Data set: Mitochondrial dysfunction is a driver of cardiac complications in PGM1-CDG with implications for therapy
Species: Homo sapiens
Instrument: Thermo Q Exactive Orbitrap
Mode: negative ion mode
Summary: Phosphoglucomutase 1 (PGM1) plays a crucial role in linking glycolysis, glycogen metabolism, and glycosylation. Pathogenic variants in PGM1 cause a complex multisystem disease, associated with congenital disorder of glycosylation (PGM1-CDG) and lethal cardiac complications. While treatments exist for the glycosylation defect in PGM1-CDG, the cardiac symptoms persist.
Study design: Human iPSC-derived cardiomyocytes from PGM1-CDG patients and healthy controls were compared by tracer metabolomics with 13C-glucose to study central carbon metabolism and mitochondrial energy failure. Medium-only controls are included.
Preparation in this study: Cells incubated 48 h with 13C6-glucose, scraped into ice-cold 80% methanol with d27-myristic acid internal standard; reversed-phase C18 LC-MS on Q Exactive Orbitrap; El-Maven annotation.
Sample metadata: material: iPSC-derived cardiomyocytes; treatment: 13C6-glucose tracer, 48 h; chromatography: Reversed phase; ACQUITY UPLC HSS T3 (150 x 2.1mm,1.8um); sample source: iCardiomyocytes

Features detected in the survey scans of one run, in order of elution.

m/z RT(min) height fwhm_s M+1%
156.067 14.93 1.1e6 39 8
284.111 14.93 6.3e5 19 -
230.869 14.93 4.6e5 52 -
130.944 14.96 9.8e6 15 -
302.033 14.96 5.5e5 20 -
271.926 14.97 5.5e5 10 -
158.893 14.98 5.4e5 170 -
145.014 14.99 5.1e6 9 -
158.119 14.99 4.6e6 23 -
147.030 14.99 3.4e6 12 -
116.929 15.04 1.7e7 4 -
147.030 15.04 3.2e6 11 -
280.159 15.04 1.6e6 37 14
135.021 15.04 7.1e5 26 -
111.082 15.05 4.5e6 35 -
155.072 15.06 7.8e6 23 9
155.002 15.07 5.6e6 23 -
173.082 15.08 6.9e6 44 9
177.041 15.08 5.8e5 26 -
129.092 15.12 8.9e5 36 -
130.944 15.13 1.1e7 3 -
155.072 15.13 7.5e6 16 -
127.077 15.13 4.7e6 87 -
145.014 15.13 4.3e6 45 -
172.958 15.13 2.1e6 38 -
200.129 15.13 1.6e6 36 11
169.012 15.13 7.6e5 53 -
145.062 15.13 6.4e5 56 -
181.010 15.14 5.0e5 45 -
130.944 15.15 1.1e7 4 -
260.150 15.15 6.1e5 73 -
97.030 15.15 4.9e5 24 -
145.087 15.16 7.9e6 8 -
99.007 15.16 7.4e5 54 -
186.974 15.16 5.2e5 40 -
155.002 15.17 6.0e6 52 -
185.009 15.18 3.0e6 23 7
113.022 15.18 1.5e6 62 -
223.020 15.19 1.5e6 62 8
119.035 15.21 4.8e6 9 -
